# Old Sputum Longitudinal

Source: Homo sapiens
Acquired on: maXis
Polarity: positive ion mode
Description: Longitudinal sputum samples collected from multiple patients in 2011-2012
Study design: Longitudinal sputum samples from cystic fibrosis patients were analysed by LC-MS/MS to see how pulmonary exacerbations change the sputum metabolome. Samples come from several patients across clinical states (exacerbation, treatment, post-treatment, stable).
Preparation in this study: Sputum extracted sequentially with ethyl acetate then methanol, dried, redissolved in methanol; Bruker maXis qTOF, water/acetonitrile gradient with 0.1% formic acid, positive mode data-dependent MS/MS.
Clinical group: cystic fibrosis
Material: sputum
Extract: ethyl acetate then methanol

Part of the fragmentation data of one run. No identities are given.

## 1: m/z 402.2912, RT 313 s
strong (>30%): 101.849 167.051 174.072 230.133 230.943 243.136 286.195 287.203 309.945
medium (5-30%): 102.055 158.112 166.050 175.065 240.041 272.157 286.238 338.348 339.333 342.263 387.242 400.380 402.290

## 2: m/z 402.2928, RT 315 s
strong (>30%): 174.070 230.134 286.197
medium (5-30%): 102.031 102.056 116.061 126.061 158.107 165.973 172.125 175.074 197.079 231.139 232.122 232.142 234.095 273.165 287.019 290.161 312.968 342.261 343.262

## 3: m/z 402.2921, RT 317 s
strong (>30%): 174.071 230.135 286.197
medium (5-30%): 102.048 116.064 144.869 158.113 167.053 175.071 188.120 231.137 234.089 238.167 262.064 272.140 275.168 279.086 287.194 287.312 342.262 344.936 346.057

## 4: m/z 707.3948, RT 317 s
strong (>30%): 437.188 438.197
medium (5-30%): 104.104 110.087 129.095 178.836 184.068 252.156 288.284 288.312 289.279 291.166 365.201 365.258 389.048 421.214 431.835 437.268 439.198 482.186 589.215 679.286

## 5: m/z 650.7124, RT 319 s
strong (>30%): 437.190
medium (5-30%): 118.082 120.075 137.156 217.141 241.103 246.130 265.151 300.018 335.214 338.299 367.159 368.287 438.196 446.746 455.170 504.322 518.328 527.932 580.285 623.127 647.933

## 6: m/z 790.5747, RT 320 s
strong (>30%): 129.097 151.143 184.070 352.280 437.188 526.290 605.544 606.548
medium (5-30%): 120.075 158.958 217.129 233.134 242.148 298.137 339.293 374.356 375.161 400.209 417.039 423.217 605.598 649.686

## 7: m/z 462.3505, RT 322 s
strong (>30%): 99.041 120.958 145.044 149.012 182.124 198.217 214.056 226.888 254.049 255.971 264.262 278.326 282.275 284.282 303.048 303.083 377.202 378.180 389.232 400.384 417.254 459.290

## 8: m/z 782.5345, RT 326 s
strong (>30%): 368.310 437.191
medium (5-30%): 119.085 121.078 146.074 196.192 226.972 282.183 311.172 369.314 370.311 371.314 373.187 405.176 438.187 438.780 485.249 490.267 549.804 671.092 700.038 746.420

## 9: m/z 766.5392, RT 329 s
strong (>30%): 437.192 438.195
medium (5-30%): 104.104 119.077 133.079 221.132 250.135 282.273 329.188 415.201 440.202 453.168 454.168 470.235 480.681 494.223 519.038 530.849 547.298 549.776 630.275 753.334

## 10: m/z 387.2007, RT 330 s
strong (>30%): 175.011 328.314
medium (5-30%): 101.053 110.988 131.035 132.091 136.075 150.891 168.104 174.970 175.041 176.018 181.046 187.008 199.137 231.076 247.064 275.062 284.296 328.217 331.129 332.129

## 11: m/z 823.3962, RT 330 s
strong (>30%): 437.190 438.191
medium (5-30%): 226.080 226.250 244.127 244.189 302.294 302.322 323.144 355.229 410.173 412.332 439.191 457.257 461.137 490.135 504.313 516.141 523.153 539.367 635.590 712.368

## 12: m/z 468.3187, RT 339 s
strong (>30%): 104.100 184.067
medium (5-30%): 119.078 123.035 123.108 157.021 166.052 194.049 211.196 248.932 258.112 278.170 279.918 281.128 291.170 293.292 294.309 317.196 376.334 383.107 450.282 453.259

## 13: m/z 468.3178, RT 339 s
strong (>30%): 104.100 184.067
medium (5-30%): 124.992 147.018 155.008 185.069 203.121 204.092 227.017 254.119 256.259 274.984 285.237 286.248 294.311 298.126 332.071 369.147 384.283 393.219 450.868 466.297

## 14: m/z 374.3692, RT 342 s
strong (>30%): 312.323
medium (5-30%): 137.114 139.945 150.059 152.066 164.946 179.209 189.153 196.998 218.101 218.854 221.159 232.931 246.995 251.058 265.246 300.108 303.180 309.969 313.317 336.304 354.169

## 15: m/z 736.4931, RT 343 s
strong (>30%): 184.068 437.190 438.191
medium (5-30%): 136.070 185.073 186.073 221.088 226.954 263.135 317.103 319.154 322.261 324.867 372.280 419.179 421.247 437.094 439.195 471.158 519.337 652.733 687.400

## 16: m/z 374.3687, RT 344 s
strong (>30%): 312.322
medium (5-30%): 115.002 116.061 121.885 124.993 150.106 163.857 165.102 186.916 199.084 200.997 240.032 245.113 262.909 268.290 312.159 312.356 313.197 313.333 331.216 372.165 372.353

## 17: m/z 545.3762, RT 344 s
strong (>30%): 146.971 193.044 295.145 341.299 455.171 461.254 485.260 487.294 498.509
medium (5-30%): 53.967 104.098 256.251 259.158 292.152 294.134 377.983 379.959 412.025 437.202 443.251 487.261 508.764

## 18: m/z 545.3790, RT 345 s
strong (>30%): 104.102 175.811 184.071 194.096 206.124 212.233 251.121 280.061 293.171 295.184 302.114 314.043 368.455 411.944 419.693 437.191 443.253 459.242 461.261 466.785 485.269 486.265

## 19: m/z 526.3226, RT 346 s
strong (>30%): 184.068 185.074 341.302 354.294
medium (5-30%): 151.145 165.161 173.014 175.023 222.048 247.230 277.010 286.275 293.173 298.309 318.273 341.178 342.307 349.288 357.009 385.193 453.280 486.258

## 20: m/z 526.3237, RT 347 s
strong (>30%): 167.970 184.067 341.302 354.292 469.268 471.279
medium (5-30%): 53.084 133.092 155.005 173.018 177.111 185.073 186.068 256.028 342.307 345.998 355.214 368.822 407.212 451.219 465.264 480.292

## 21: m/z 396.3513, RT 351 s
strong (>30%): 115.081 119.077 124.041 125.051 130.157 147.115 157.997 163.008 170.076 173.128 176.109 184.070 224.190 236.130 239.930 295.193 314.071 336.316 359.185 362.003 379.300 394.222

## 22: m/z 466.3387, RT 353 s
strong (>30%): 149.017 152.138 172.947 187.079 198.041 203.016 205.131 210.010 214.908 270.270 281.101 292.293 294.316 295.313 313.270 313.322 351.034 390.284 407.108 463.301 464.302
medium (5-30%): 392.896

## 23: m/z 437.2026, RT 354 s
strong (>30%): 266.280 303.112
medium (5-30%): 124.067 129.097 135.041 142.938 158.039 171.128 175.112 211.211 244.127 248.241 266.151 267.285 271.934 284.294 286.305 302.183 305.130 328.322 342.336 430.955

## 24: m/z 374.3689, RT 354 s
strong (>30%): 312.322 313.321
medium (5-30%): 102.084 104.995 110.070 119.012 124.984 130.083 140.028 151.973 183.108 191.111 203.062 268.245 268.294 294.319 304.140 317.131 335.087 337.226 353.166 354.168

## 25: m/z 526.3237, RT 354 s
strong (>30%): 173.018 184.066 341.300 342.303 471.273
medium (5-30%): 80.917 98.978 104.098 108.032 155.005 173.065 174.024 185.071 267.261 317.185 343.305 354.300 430.703 451.498 469.278 478.232 526.319

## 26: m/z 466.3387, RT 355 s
strong (>30%): 189.051 292.300 294.315 312.326 335.148 351.034 354.049 383.169 463.300 464.363
medium (5-30%): 97.988 101.053 102.887 111.083 115.842 149.122 184.065 259.084 313.271 352.998 407.087 431.199

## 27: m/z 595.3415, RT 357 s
strong (>30%): 317.137 335.151 336.156 353.164
medium (5-30%): 195.076 272.282 295.716 315.189 322.661 337.126 347.139 354.160 380.172 437.207 476.198 505.254 508.217 523.289 525.262 539.263 540.256 557.279

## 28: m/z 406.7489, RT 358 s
strong (>30%): 145.020 181.121 216.825 241.136 243.217 258.038 261.170 268.147 277.152 278.090 286.153 301.997 303.153 305.078 311.148 317.139 323.108 335.149 338.199 346.197 372.833 389.107

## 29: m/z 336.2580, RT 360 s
strong (>30%): 224.125 225.127
medium (5-30%): 106.070 129.065 145.097 146.004 149.039 150.081 150.935 152.098 153.044 176.965 182.121 195.090 198.133 219.078 229.102 240.985 267.266 273.060 278.157 333.922

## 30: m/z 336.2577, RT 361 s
strong (>30%): 195.090 224.124 225.128
medium (5-30%): 66.083 95.078 104.105 109.099 123.077 127.030 151.106 178.121 179.111 181.081 183.111 184.071 213.115 214.908 256.051 266.112 266.866 283.823 320.225

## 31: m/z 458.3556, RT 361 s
strong (>30%): 230.134 286.196 342.259
medium (5-30%): 72.978 110.999 121.059 146.972 151.065 161.075 173.067 177.994 232.964 267.051 301.150 303.135 304.890 304.967 339.149 375.292 380.428 402.309 419.256

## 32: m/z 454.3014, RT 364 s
strong (>30%): 313.271 452.314
medium (5-30%): 136.119 155.002 168.998 177.106 185.073 205.108 207.085 225.109 257.236 272.167 276.159 280.298 288.173 314.272 315.276 320.877 395.147 413.119 444.789 451.270

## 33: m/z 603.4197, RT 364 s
strong (>30%): 341.299
medium (5-30%): 118.983 155.005 182.992 188.065 256.130 261.031 275.188 281.108 305.200 322.343 331.219 332.181 342.306 409.222 415.225 419.753 421.267 509.698 518.316 533.336 601.497

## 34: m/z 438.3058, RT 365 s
strong (>30%): 266.282
medium (5-30%): 92.106 95.080 104.106 155.005 174.126 183.092 185.078 200.087 225.043 263.961 264.087 267.151 267.282 284.091 284.292 285.287 328.974 361.655 365.243 395.221 420.287

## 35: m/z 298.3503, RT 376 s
strong (>30%): 58.072 101.947 104.102 111.150 112.982 118.915 131.080 134.021 139.026 154.934 155.099 158.185 162.942 167.048 171.939 184.069 186.079 186.216 196.923 198.002 231.963 269.208

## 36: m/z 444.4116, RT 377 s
strong (>30%): 382.368 383.359
medium (5-30%): 184.068 227.011 228.970 234.183 235.180 241.078 259.007 264.117 273.116 328.736 356.363 362.196 375.242 376.268 380.956 384.272 384.366 406.731 410.278 434.145

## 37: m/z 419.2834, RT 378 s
strong (>30%): 117.066 127.030 153.054 154.055 155.010 202.113 208.915 220.119 221.138 228.969 232.937 236.987 250.258 293.136 332.219 335.225 339.229 343.173 357.178 357.358 358.196 389.127

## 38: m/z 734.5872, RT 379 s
strong (>30%): 184.068
medium (5-30%): 185.073 266.276 377.193 407.178 420.276 438.293
weak (<5%): 89.050 186.072 275.096 284.301 285.300 318.216 335.228 361.674 376.248 376.773 380.236 380.355 393.286 496.343 513.288

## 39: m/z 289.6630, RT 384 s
strong (>30%): 104.100 167.046 184.068
medium (5-30%): 100.039 105.103 112.984 113.060 130.021 132.034 139.106 162.942 180.100 180.953 210.015 214.911 240.022 242.194 245.958 256.000 262.035 272.147 277.165

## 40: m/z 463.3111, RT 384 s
strong (>30%): 294.312 392.294
medium (5-30%): 123.117 154.931 190.117 192.128 197.096 205.051 207.056 211.000 231.136 248.815 259.113 268.210 269.015 278.857 292.296 295.313 303.121 310.308 336.100 459.203

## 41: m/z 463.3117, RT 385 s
strong (>30%): 294.311 312.320
medium (5-30%): 117.086 124.995 142.022 151.145 156.936 170.081 176.960 203.107 226.149 292.297 293.299 295.314 301.212 310.305 311.309 313.324 339.028 428.114 447.293 448.311

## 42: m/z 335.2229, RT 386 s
strong (>30%): 224.124
medium (5-30%): 99.077 121.092 136.105 143.176 148.137 150.087 156.968 161.088 167.854 179.031 180.950 192.881 195.082 217.910 224.172 225.126 227.122 245.101 252.071 271.117 319.190

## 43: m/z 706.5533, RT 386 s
strong (>30%): 184.069 185.070
medium (5-30%): 124.998 167.071 184.016 186.069 279.183 310.169 342.182 343.224 365.144 366.202 377.236 379.222 380.036 399.211 443.279 496.349 501.288 523.471 552.864 624.991

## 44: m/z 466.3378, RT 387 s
strong (>30%): 292.297 294.310
medium (5-30%): 155.004 293.300 295.314 296.319 310.308 311.311 312.322 313.196 327.284 390.275 392.294 463.305 464.309
weak (<5%): 109.874 120.866 173.024 199.095 317.153 388.205 463.250

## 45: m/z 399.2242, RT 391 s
strong (>30%): 149.039 157.048 157.997 159.001 184.068 303.257 340.354 384.386 397.051
medium (5-30%): 108.048 146.951 147.110 214.855 230.127 274.163 288.099 314.212 317.195 337.206 338.201 338.402 371.924

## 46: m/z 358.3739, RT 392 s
strong (>30%): 340.352 341.354
medium (5-30%): 105.029 106.081 106.089 106.093 107.076 129.058 153.062 163.068 184.065 186.214 232.930 249.927 269.106 274.241 293.905 296.325 314.338 324.353 338.343 347.142

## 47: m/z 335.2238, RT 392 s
strong (>30%): 224.122 225.126
medium (5-30%): 73.949 110.919 119.079 122.054 150.081 152.113 153.101 167.089 168.060 172.944 174.999 184.067 195.080 207.062 220.943 228.151 237.118 279.176 290.003 308.046

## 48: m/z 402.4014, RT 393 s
strong (>30%): 340.354 399.297
medium (5-30%): 76.973 126.979 129.074 135.023 147.112 154.933 155.094 204.095 209.128 223.101 256.254 294.312 297.350 307.233 310.281 341.355 343.202 357.242 384.375 385.384

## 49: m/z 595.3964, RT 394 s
strong (>30%): 132.027 220.178 223.098 266.265 269.152 274.159 281.178 293.168 309.147 325.171 335.210 341.009 388.236 416.247 452.213 462.304 478.315 484.986 485.306 509.240 529.378 593.497

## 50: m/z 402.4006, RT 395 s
strong (>30%): 340.355 341.358
medium (5-30%): 88.070 133.044 150.103 153.067 200.192 206.922 210.962 225.906 232.084 240.791 283.294 338.230 341.255 342.134 342.360 343.189 375.304 384.376 399.310 400.301

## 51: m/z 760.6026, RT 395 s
strong (>30%): 184.069 399.215
medium (5-30%): 104.101 128.934 137.051 155.171 160.911 185.096 217.092 326.892 341.134 365.190 400.226 405.164 419.178 419.212 441.234 463.276 479.338 490.320 549.767 683.400

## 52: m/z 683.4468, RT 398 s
strong (>30%): 121.102 238.106 335.183 341.183 353.260 359.162 359.664 376.236 381.170 387.241 388.244 399.219 401.237 404.207 413.272 435.232 466.330 479.247 507.289 536.304 668.246 670.191

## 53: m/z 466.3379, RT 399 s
strong (>30%): 294.312 312.323
medium (5-30%): 95.080 155.005 171.058 174.027 219.057 238.041 295.316 313.320 392.289 400.201 448.310 463.304 464.302
weak (<5%): 215.106 217.080 282.718 293.722 313.269 355.255 403.220

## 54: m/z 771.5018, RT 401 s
strong (>30%): 184.069
medium (5-30%): 63.886 134.084 135.090 166.057 167.069 175.086 178.999 185.070 283.980 317.000 375.250 376.225 392.308 399.216 409.198 443.288 467.223 479.329 564.261 565.179 755.306

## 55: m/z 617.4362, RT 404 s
strong (>30%): 133.080 175.107 184.068 247.211 285.142 291.224 293.173 301.209 326.274 328.217 335.214 347.265 349.174 365.281 375.196 400.667 426.161 451.211 454.445 456.203 490.193 599.245

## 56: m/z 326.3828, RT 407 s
strong (>30%): 186.216 187.219
medium (5-30%): 51.013 95.076 109.095 115.126 115.977 121.098 157.033 170.819 172.942 173.851 177.159 184.200 214.205 234.838 241.106 264.265 264.948 291.133 315.147 321.940

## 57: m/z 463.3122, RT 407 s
strong (>30%): 294.312 312.321
medium (5-30%): 98.976 107.039 127.031 155.008 177.087 186.082 188.056 199.090 215.085 241.140 249.211 294.350 295.313 332.064 337.159 338.159 364.210 377.234 378.194 392.287

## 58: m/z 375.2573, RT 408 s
strong (>30%): 111.037 115.073 119.007 133.093 143.019 143.080 159.049 163.145 167.084 168.053 179.905 183.108 199.109 205.933 220.019 249.112 303.045 311.144 315.995 341.237 345.188 357.233

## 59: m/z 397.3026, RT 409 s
strong (>30%): 107.087 121.061 124.998 135.072 147.112 149.127 153.049 154.055 163.018 181.019 182.116 247.198 265.227 295.190 296.195 313.200 325.035 332.219 349.221 354.652 359.173 395.182

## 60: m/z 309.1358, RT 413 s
strong (>30%): 48.934 102.976 107.043 168.068 184.067 198.963 237.986
medium (5-30%): 112.982 121.100 136.921 162.092 163.106 172.947 180.950 210.001 211.101 211.929 214.937 228.934 267.962 297.145 303.191

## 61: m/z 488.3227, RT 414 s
strong (>30%): 120.958 139.064 145.992 177.992 184.068 211.170 293.178 309.280 322.351 325.125 352.860 357.223 365.304 367.200 371.237 376.187 427.258 445.266 446.266 447.279 456.922
medium (5-30%): 217.145

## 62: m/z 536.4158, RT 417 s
strong (>30%): 79.930 104.061 104.099 120.082 173.074 184.070 193.119 194.999 205.157 236.118 267.259 288.934 295.188 317.142 323.656 348.118 474.279 474.319 478.325 533.275 534.300
medium (5-30%): 293.169

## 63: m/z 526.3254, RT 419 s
strong (>30%): 184.068 341.303
medium (5-30%): 98.978 133.077 153.153 155.008 173.016 179.070 192.133 225.074 231.088 232.142 242.033 249.251 251.130 342.307 354.299 355.293 382.223 463.258 523.305 524.382
